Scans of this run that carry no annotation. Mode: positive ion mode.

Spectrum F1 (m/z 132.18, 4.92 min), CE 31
Very strong: 86.13

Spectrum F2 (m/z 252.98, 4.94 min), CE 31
Very strong: 161.16, 189.16, 221.11
Strong: 235.18, 133.11
Medium: 238.95, 147.18, 234.37, 225.19, 202.09
Weak: 207.10, 162.22, 193.08, 190.14

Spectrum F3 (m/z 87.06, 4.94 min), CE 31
Very strong: 69.16
Medium: 55.17
Weak: 57.18

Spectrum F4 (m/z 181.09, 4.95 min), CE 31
Very strong: 134.11, 133.15
Strong: 135.12
Medium: 148.93, 163.10
Weak: 162.06, 132.31, 164.16

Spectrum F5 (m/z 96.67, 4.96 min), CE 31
Very strong: 69.10, 55.06, 79.17
Weak: 96.83, 67.50, 57.25

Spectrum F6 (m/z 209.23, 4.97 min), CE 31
Very strong: 194.13, 209.18
Medium: 195.12

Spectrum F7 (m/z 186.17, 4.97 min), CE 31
Very strong: 167.10, 110.06, 168.99
Strong: 168.23, 153.03
Medium: 139.10, 157.11, 143.09, 149.23, 159.05, 111.20, 123.25, 140.12, 169.98

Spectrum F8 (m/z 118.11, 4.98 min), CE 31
Very strong: 72.09

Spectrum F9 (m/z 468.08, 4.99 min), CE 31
Very strong: 449.32, 450.43, 435.10
Strong: 436.14, 393.31, 383.02, 437.37, 430.94, 439.03, 424.61, 407.11, 451.54, 392.21, 431.58

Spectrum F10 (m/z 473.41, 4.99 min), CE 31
Very strong: 455.28
Strong: 454.26, 442.33, 426.69, 440.56, 427.36, 416.20, 437.26, 456.21, 424.91, 401.39
Medium: 453.42, 408.33, 415.44

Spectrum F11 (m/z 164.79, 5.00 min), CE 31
Very strong: 133.01
Medium: 132.04, 133.97
Weak: 118.02

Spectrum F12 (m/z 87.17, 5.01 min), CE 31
Very strong: 69.09
Strong: 55.21
Medium: 57.12
Weak: 59.13

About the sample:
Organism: Rattus norvegicus
Mass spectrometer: Thermo Q Exactive Orbitrap
Study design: Study of cerebral metabolite pools in rat brain after acute cocaine injection and after withdrawal following repeated cocaine, compared with controls.
Material: brain tissue
Method: positive mode, reversed phase C18-PFP
This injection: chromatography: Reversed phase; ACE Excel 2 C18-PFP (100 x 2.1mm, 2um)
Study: Cocaine administration and withdrawal
Accession: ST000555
